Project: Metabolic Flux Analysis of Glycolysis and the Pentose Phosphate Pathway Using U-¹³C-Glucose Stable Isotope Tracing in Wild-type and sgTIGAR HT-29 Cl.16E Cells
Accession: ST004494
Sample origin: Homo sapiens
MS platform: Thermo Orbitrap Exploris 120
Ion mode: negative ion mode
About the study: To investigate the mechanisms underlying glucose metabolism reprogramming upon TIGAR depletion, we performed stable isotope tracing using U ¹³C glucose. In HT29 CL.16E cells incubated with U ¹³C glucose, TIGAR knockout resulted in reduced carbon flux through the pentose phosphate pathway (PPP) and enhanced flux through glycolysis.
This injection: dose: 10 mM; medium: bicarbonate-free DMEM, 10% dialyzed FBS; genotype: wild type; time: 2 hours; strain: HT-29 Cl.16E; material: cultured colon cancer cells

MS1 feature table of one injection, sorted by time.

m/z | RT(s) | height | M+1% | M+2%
370.140 | 204 | 2.1e5 | 21 | 60
369.121 | 204 | 2.0e5 | 12 | -
305.023 | 204 | 3.1e5 | - | -
143.991 | 204 | 3.4e5 | - | -
203.023 | 204 | 2.3e5 | - | -
119.947 | 205 | 6.2e5 | - | -
134.895 | 205 | 6.2e5 | - | -
223.020 | 205 | 2.0e5 | - | -
387.026 | 205 | 1.9e5 | - | -
92.928 | 205 | 4.0e5 | - | -
116.972 | 205 | 3.9e5 | - | -
121.944 | 205 | 3.3e5 | - | -
119.947 | 206 | 1.0e6 | - | -
116.063 | 206 | 2.3e5 | - | -
219.845 | 206 | 2.1e5 | - | -
199.805 | 206 | 1.7e6 | - | -
268.801 | 206 | 1.1e6 | - | -
155.866 | 206 | 9.6e5 | - | -
170.833 | 206 | 9.1e5 | - | -
266.804 | 206 | 6.8e5 | - | -
116.929 | 206 | 6.6e5 | - | -
270.798 | 206 | 6.3e5 | - | -
132.900 | 206 | 5.6e5 | - | -
210.842 | 206 | 4.8e5 | - | -
137.892 | 206 | 4.6e5 | - | -
172.830 | 206 | 4.6e5 | - | -
128.035 | 206 | 4.3e5 | - | -
201.802 | 206 | 3.9e5 | - | -
208.845 | 206 | 3.3e5 | - | -
152.884 | 206 | 3.2e5 | - | -
96.922 | 206 | 2.7e5 | - | -
272.795 | 206 | 2.1e5 | - | -
174.829 | 206 | 2.0e5 | - | -
177.903 | 206 | 1.8e5 | - | -
276.932 | 206 | 1.9e6 | - | -
283.030 | 206 | 1.9e6 | - | -
325.027 | 206 | 1.7e6 | - | -
132.886 | 206 | 1.6e6 | - | -
194.906 | 206 | 1.4e6 | - | -
135.895 | 206 | 1.3e6 | - | -
168.832 | 206 | 1.2e6 | - | -
166.837 | 206 | 1.1e6 | - | -
319.007 | 206 | 9.9e5 | - | -
327.024 | 206 | 7.2e5 | - | -
180.860 | 206 | 7.1e5 | - | -
288.054 | 206 | 6.8e5 | - | -
373.125 | 206 | 6.5e5 | - | -
159.905 | 206 | 6.2e5 | - | -
275.935 | 206 | 6.0e5 | - | -
271.039 | 206 | 5.7e5 | - | -
113.036 | 206 | 5.7e5 | - | -
284.049 | 206 | 5.7e5 | - | -
146.867 | 206 | 5.6e5 | - | -
282.033 | 206 | 5.6e5 | - | -
178.859 | 206 | 5.2e5 | - | -
379.146 | 206 | 5.1e5 | - | -
177.860 | 206 | 5.0e5 | - | -
207.068 | 206 | 4.9e5 | - | -
144.870 | 206 | 4.6e5 | - | -
324.030 | 206 | 4.1e5 | - | -
150.887 | 206 | 4.0e5 | - | -
158.939 | 206 | 4.0e5 | - | -
174.861 | 206 | 3.8e5 | - | -
157.025 | 206 | 3.8e5 | - | -
232.925 | 206 | 3.8e5 | - | -
166.984 | 206 | 3.5e5 | - | -
191.020 | 206 | 2.9e5 | - | -
179.860 | 206 | 2.8e5 | - | -
283.081 | 206 | 2.5e5 | - | -
367.105 | 206 | 2.4e5 | - | -
245.043 | 206 | 2.4e5 | - | -
182.857 | 206 | 2.3e5 | - | -
185.076 | 206 | 2.3e5 | - | -
126.020 | 206 | 2.2e5 | - | -
212.839 | 206 | 2.2e5 | - | -
182.862 | 206 | 2.1e5 | - | -
209.067 | 206 | 2.1e5 | - | -
195.044 | 206 | 2.0e5 | - | -
211.073 | 206 | 1.9e5 | - | -
238.913 | 206 | 1.9e5 | - | -
132.030 | 206 | 1.8e5 | - | -
152.937 | 206 | 1.8e5 | - | -
154.934 | 206 | 1.8e5 | - | -
115.042 | 206 | 1.7e5 | - | -
158.847 | 206 | 1.7e5 | - | -
180.856 | 206 | 1.7e5 | - | -
160.842 | 207 | 1.7e6 | - | -
198.954 | 207 | 1.6e6 | - | -
203.087 | 207 | 8.9e5 | - | -
201.071 | 207 | 2.6e5 | - | -
154.947 | 207 | 1.9e5 | - | -
99.926 | 207 | 6.2e5 | - | -
132.868 | 207 | 4.6e5 | - | -
87.973 | 208 | 2.0e5 | - | -
838.672 | 208 | 1.7e5 | 100 | -
82.954 | 208 | 5.1e5 | - | -
836.009 | 208 | 2.4e5 | - | -
837.008 | 208 | 2.2e5 | - | -
99.926 | 208 | 5.7e5 | - | -
88.040 | 208 | 3.9e5 | - | -
695.333 | 208 | 2.0e5 | - | -
120.032 | 209 | 2.1e5 | - | -
838.006 | 209 | 2.9e5 | - | -
92.928 | 209 | 1.3e6 | - | -
92.034 | 209 | 1.2e6 | - | -
836.675 | 209 | 2.4e5 | - | -
131.045 | 209 | 1.9e5 | - | -
195.976 | 210 | 3.4e5 | - | -
117.019 | 210 | 7.4e5 | - | -
120.031 | 210 | 1.9e5 | - | -
131.045 | 211 | 2.4e5 | - | -
72.943 | 211 | 2.0e5 | - | -
140.976 | 211 | 3.5e5 | - | -
944.512 | 211 | 2.1e5 | 74 | -
160.842 | 212 | 1.1e6 | - | -
134.866 | 212 | 7.4e5 | - | -
193.979 | 212 | 2.8e5 | - | -
694.667 | 212 | 2.2e5 | - | -
694.001 | 212 | 1.9e5 | - | -
695.998 | 212 | 1.8e5 | - | -
158.082 | 212 | 1.7e5 | - | -
165.837 | 212 | 1.7e6 | - | -
134.865 | 212 | 1.3e6 | - | -
112.986 | 212 | 8.9e5 | - | -
118.051 | 212 | 3.1e5 | - | -
696.664 | 212 | 2.0e5 | - | -
192.067 | 212 | 1.9e5 | - | -
82.954 | 212 | 1.6e6 | - | -
142.973 | 212 | 3.9e5 | - | -
145.051 | 212 | 1.9e5 | - | -
225.934 | 212 | 1.8e5 | - | -
136.892 | 213 | 1.8e6 | - | -
126.031 | 213 | 3.5e5 | - | -
219.107 | 213 | 3.1e5 | - | -
120.032 | 213 | 2.3e5 | - | -
99.009 | 213 | 1.7e5 | - | -
99.926 | 213 | 1.1e6 | - | -
129.032 | 213 | 5.4e5 | - | -
98.025 | 213 | 4.7e5 | - | -
80.965 | 213 | 3.2e5 | - | -
70.946 | 213 | 3.2e5 | - | -
158.046 | 213 | 1.7e5 | - | -
160.842 | 213 | 1.5e6 | - | -
192.034 | 213 | 3.4e5 | - | -
840.003 | 213 | 2.2e5 | - | -
116.035 | 214 | 1.4e6 | - | -
117.019 | 214 | 1.3e6 | - | -
136.863 | 214 | 6.2e5 | - | -
148.053 | 214 | 4.0e5 | - | -
108.029 | 214 | 2.4e5 | - | -
82.030 | 214 | 1.9e5 | - | -
73.030 | 214 | 8.2e5 | 13 | 14
145.062 | 214 | 4.6e5 | - | -
105.019 | 214 | 3.9e5 | - | -
131.035 | 214 | 3.2e5 | - | -
223.955 | 214 | 2.1e5 | - | -
119.026 | 214 | 1.8e5 | - | -
221.958 | 214 | 1.7e5 | - | -
133.052 | 214 | 4.2e5 | - | -
131.045 | 214 | 4.1e5 | - | -
481.977 | 214 | 3.4e5 | - | -
302.066 | 214 | 2.1e5 | - | -
144.030 | 214 | 1.7e5 | - | -
102.020 | 214 | 9.9e5 | - | -
318.980 | 214 | 3.3e5 | - | -
118.993 | 214 | 3.1e5 | - | -
838.505 | 214 | 1.7e5 | - | -
117.019 | 215 | 1.2e6 | 11 | -
155.911 | 215 | 7.4e5 | - | -
84.951 | 215 | 7.3e5 | - | -
132.049 | 215 | 4.6e5 | - | -
159.041 | 215 | 3.9e5 | - | -
92.034 | 215 | 1.8e6 | - | -
162.839 | 215 | 1.7e6 | - | -
135.895 | 215 | 1.1e6 | - | -
80.965 | 215 | 7.8e5 | - | -
104.035 | 215 | 5.7e5 | - | -
72.045 | 215 | 3.5e5 | - | -
203.067 | 215 | 3.4e5 | - | -
128.039 | 215 | 3.0e5 | - | -
220.093 | 215 | 1.1e6 | 8 | -
98.025 | 215 | 7.8e5 | - | -
142.051 | 215 | 7.3e5 | - | -
223.057 | 215 | 2.7e5 | - | -
112.999 | 215 | 2.5e5 | - | -
270.798 | 215 | 2.3e5 | - | -
150.887 | 215 | 2.1e5 | - | -
136.862 | 215 | 1.7e5 | - | -
92.035 | 215 | 1.8e6 | - | -
100.040 | 215 | 5.3e5 | - | -
84.045 | 215 | 4.6e5 | - | -
146.867 | 215 | 4.1e5 | - | -
197.958 | 215 | 3.4e5 | - | -
222.047 | 215 | 2.7e5 | - | -
187.098 | 215 | 2.2e5 | - | -
134.897 | 215 | 2.2e5 | - | -
88.004 | 215 | 2.2e5 | - | -
319.007 | 216 | 1.4e6 | - | -
276.932 | 216 | 1.1e6 | - | -
198.954 | 216 | 1.1e6 | - | -
211.073 | 216 | 3.8e5 | - | -
268.801 | 216 | 2.9e5 | - | -
275.935 | 216 | 2.6e5 | - | -
210.842 | 216 | 2.3e5 | - | -
322.114 | 216 | 2.3e5 | - | -
154.947 | 216 | 2.1e5 | - | -
84.951 | 216 | 8.6e5 | - | -
88.040 | 216 | 8.6e5 | - | -
78.959 | 216 | 7.9e5 | - | -
321.004 | 216 | 6.2e5 | - | -
367.105 | 216 | 4.5e5 | - | -
177.860 | 216 | 4.5e5 | - | -
318.010 | 216 | 3.6e5 | - | -
265.019 | 216 | 3.3e5 | - | -
171.078 | 216 | 2.7e5 | - | -
277.931 | 216 | 1.9e5 | - | -
148.864 | 216 | 1.7e5 | - | -
96.922 | 216 | 8.7e5 | - | -
378.149 | 216 | 2.4e5 | - | -
447.162 | 216 | 1.8e5 | - | -
182.930 | 217 | 9.2e5 | - | -
258.921 | 217 | 5.0e5 | - | -
282.033 | 217 | 4.3e5 | - | -
133.052 | 217 | 3.7e5 | - | -
133.014 | 217 | 3.6e5 | - | -
312.908 | 217 | 3.5e5 | - | -
284.775 | 217 | 3.0e5 | - | -
243.062 | 217 | 2.3e5 | - | -
339.056 | 217 | 2.3e5 | - | -
169.831 | 217 | 2.3e5 | - | -
166.984 | 217 | 2.2e5 | - | -
152.884 | 217 | 2.2e5 | - | -
320.006 | 217 | 2.0e5 | - | -
293.176 | 217 | 1.9e5 | - | -
96.970 | 217 | 9.3e5 | - | -
220.050 | 217 | 7.8e5 | - | -
216.036 | 217 | 6.5e5 | 22 | 43
288.054 | 217 | 6.4e5 | - | -
324.030 | 217 | 6.3e5 | - | -
130.051 | 217 | 5.5e5 | - | -
271.039 | 217 | 5.4e5 | - | -
367.027 | 217 | 4.4e5 | - | -
361.007 | 217 | 3.5e5 | - | -
372.129 | 217 | 3.0e5 | - | -
384.971 | 217 | 3.0e5 | - | -
283.081 | 217 | 3.0e5 | - | -
275.054 | 217 | 2.4e5 | - | -
208.935 | 217 | 2.3e5 | - | -
314.905 | 217 | 2.0e5 | - | -
227.022 | 217 | 1.8e5 | - | -
224.819 | 217 | 1.7e5 | - | -
167.834 | 217 | 1.8e6 | - | -
283.030 | 217 | 1.7e6 | - | -
166.835 | 217 | 1.6e6 | - | -
194.906 | 217 | 1.6e6 | - | -
373.125 | 217 | 1.4e6 | 9 | -
114.056 | 217 | 1.2e6 | - | -
166.837 | 217 | 1.2e6 | - | -
379.146 | 217 | 9.8e5 | - | -
179.056 | 217 | 7.7e5 | - | -
168.832 | 217 | 7.7e5 | - | -
158.939 | 217 | 6.5e5 | - | -
232.925 | 217 | 3.0e5 | - | -
176.859 | 217 | 2.6e5 | - | -
239.077 | 217 | 2.3e5 | - | -
298.752 | 217 | 2.1e5 | - | -
115.004 | 217 | 1.9e5 | - | -
116.929 | 217 | 9.7e5 | - | -
164.838 | 217 | 9.2e5 | - | -
180.860 | 217 | 7.1e5 | - | -
178.859 | 217 | 5.1e5 | - | -
174.861 | 217 | 5.0e5 | - | -
191.020 | 217 | 4.3e5 | - | -
300.749 | 217 | 3.6e5 | - | -
118.042 | 217 | 2.9e5 | - | -
226.816 | 217 | 2.9e5 | - | -
179.860 | 217 | 2.7e5 | - | -
114.920 | 217 | 2.5e5 | - | -
244.787 | 217 | 2.4e5 | - | -
201.802 | 217 | 2.3e5 | - | -
152.937 | 217 | 2.2e5 | - | -
477.099 | 217 | 2.1e5 | - | -
676.403 | 217 | 1.8e5 | - | -
234.802 | 217 | 1.8e5 | - | -
179.857 | 217 | 1.8e5 | - | -
180.856 | 217 | 1.7e5 | - | -
135.895 | 218 | 1.6e6 | 6 | 36
132.900 | 218 | 7.5e5 | - | -
118.051 | 218 | 4.9e5 | - | -
180.067 | 218 | 4.4e5 | - | -
242.790 | 218 | 3.7e5 | - | -
240.793 | 218 | 3.1e5 | - | -
302.746 | 218 | 2.8e5 | - | -
98.949 | 218 | 2.6e5 | - | -
314.726 | 218 | 2.5e5 | - | -
954.162 | 218 | 2.3e5 | - | -
674.406 | 218 | 2.2e5 | - | -
598.476 | 218 | 2.0e5 | - | -
524.544 | 218 | 2.0e5 | - | -
464.588 | 218 | 1.8e5 | - | -
466.585 | 218 | 1.8e5 | - | -
522.547 | 218 | 1.7e5 | - | -
526.541 | 218 | 1.7e5 | - | -
194.906 | 218 | 1.9e6 | - | -
110.899 | 218 | 1.6e6 | - | -
197.808 | 218 | 1.3e6 | 15 | 53
195.811 | 218 | 1.0e6 | - | -
153.869 | 218 | 6.9e5 | - | -
168.989 | 218 | 4.7e5 | - | -
332.697 | 218 | 4.7e5 | - | -
316.723 | 218 | 4.6e5 | - | -
283.264 | 218 | 4.2e5 | 24 | -
690.380 | 218 | 3.6e5 | - | -
323.107 | 218 | 3.6e5 | - | -
112.896 | 218 | 3.6e5 | - | -
170.833 | 218 | 3.1e5 | - | -
540.518 | 218 | 2.9e5 | - | -
616.448 | 218 | 2.9e5 | - | -
672.409 | 218 | 2.7e5 | - | -
556.492 | 218 | 2.4e5 | - | -
542.515 | 218 | 2.4e5 | - | -
173.057 | 218 | 2.3e5 | - | -
956.159 | 218 | 2.2e5 | - | -
266.089 | 218 | 2.1e5 | - | -
168.836 | 218 | 2.1e5 | - | -
600.474 | 218 | 2.0e5 | - | -
285.002 | 218 | 1.9e5 | - | -
336.691 | 218 | 1.9e5 | - | -
158.847 | 218 | 1.8e5 | - | -
958.157 | 218 | 1.7e5 | - | -
538.521 | 218 | 1.7e5 | - | -
112.923 | 218 | 8.1e5 | - | -
156.912 | 218 | 7.1e5 | - | -
258.764 | 218 | 5.9e5 | - | -
155.866 | 218 | 5.6e5 | - | -
334.694 | 218 | 5.1e5 | - | -
256.767 | 218 | 4.3e5 | - | -
260.761 | 218 | 3.7e5 | - | -
318.720 | 218 | 3.6e5 | - | -
688.383 | 218 | 3.5e5 | - | -
257.819 | 218 | 3.5e5 | - | -
614.450 | 218 | 3.3e5 | - | -
195.906 | 218 | 3.2e5 | - | -
970.136 | 218 | 3.0e5 | - | -
972.134 | 218 | 3.0e5 | - | -
986.109 | 218 | 2.9e5 | - | -
988.107 | 218 | 2.9e5 | - | -
200.806 | 218 | 2.5e5 | - | -
974.131 | 218 | 2.3e5 | - | -
632.422 | 218 | 2.3e5 | - | -
704.357 | 218 | 2.2e5 | - | -
692.377 | 218 | 2.1e5 | - | -
630.424 | 218 | 2.1e5 | - | -
686.386 | 218 | 2.0e5 | - | -
976.126 | 218 | 1.9e5 | - | -
554.494 | 218 | 1.9e5 | - | -
480.562 | 218 | 1.9e5 | - | -
708.351 | 218 | 1.8e5 | - | -
764.313 | 218 | 1.8e5 | - | -
172.830 | 218 | 1.8e5 | - | -
186.925 | 218 | 1.7e5 | - | -
634.419 | 218 | 1.7e5 | - | -
110.899 | 218 | 1.7e6 | - | -
209.949 | 218 | 1.6e6 | 14 | 15
164.072 | 218 | 8.4e5 | 12 | -
255.233 | 218 | 7.7e5 | 19 | -
114.921 | 218 | 4.1e5 | - | -
219.845 | 218 | 4.0e5 | - | -
255.822 | 218 | 3.7e5 | - | -
119.947 | 218 | 3.6e5 | - | -
221.842 | 218 | 3.0e5 | - | -
330.700 | 218 | 3.0e5 | - | -
706.354 | 218 | 2.8e5 | - | -
177.903 | 218 | 2.6e5 | - | -
990.104 | 218 | 2.5e5 | - | -
482.559 | 218 | 2.0e5 | - | -
984.113 | 218 | 1.9e5 | - | -
147.045 | 218 | 1.9e5 | - | -
484.557 | 218 | 1.9e5 | - | -
558.489 | 218 | 1.7e5 | - | -
1004.081 | 218 | 1.7e5 | - | -
134.047 | 219 | 4.7e5 | - | -
281.249 | 219 | 4.1e5 | - | -
111.020 | 219 | 2.2e5 | - | -
135.921 | 219 | 2.1e5 | - | -
179.056 | 219 | 1.7e6 | 7 | -
75.009 | 219 | 1.6e6 | - | -
146.046 | 219 | 1.6e6 | - | -
373.125 | 219 | 1.5e6 | - | -
379.146 | 219 | 1.1e6 | - | -
112.986 | 219 | 1.1e6 | - | -
71.014 | 219 | 7.1e5 | - | -
116.072 | 219 | 6.3e5 | - | -
85.004 | 219 | 6.1e5 | - | -
113.024 | 219 | 5.3e5 | - | -
87.009 | 219 | 3.0e5 | - | -
209.155 | 219 | 2.8e5 | - | -
83.025 | 219 | 2.4e5 | - | -
114.056 | 219 | 1.2e6 | - | -
118.041 | 219 | 1.1e6 | - | -
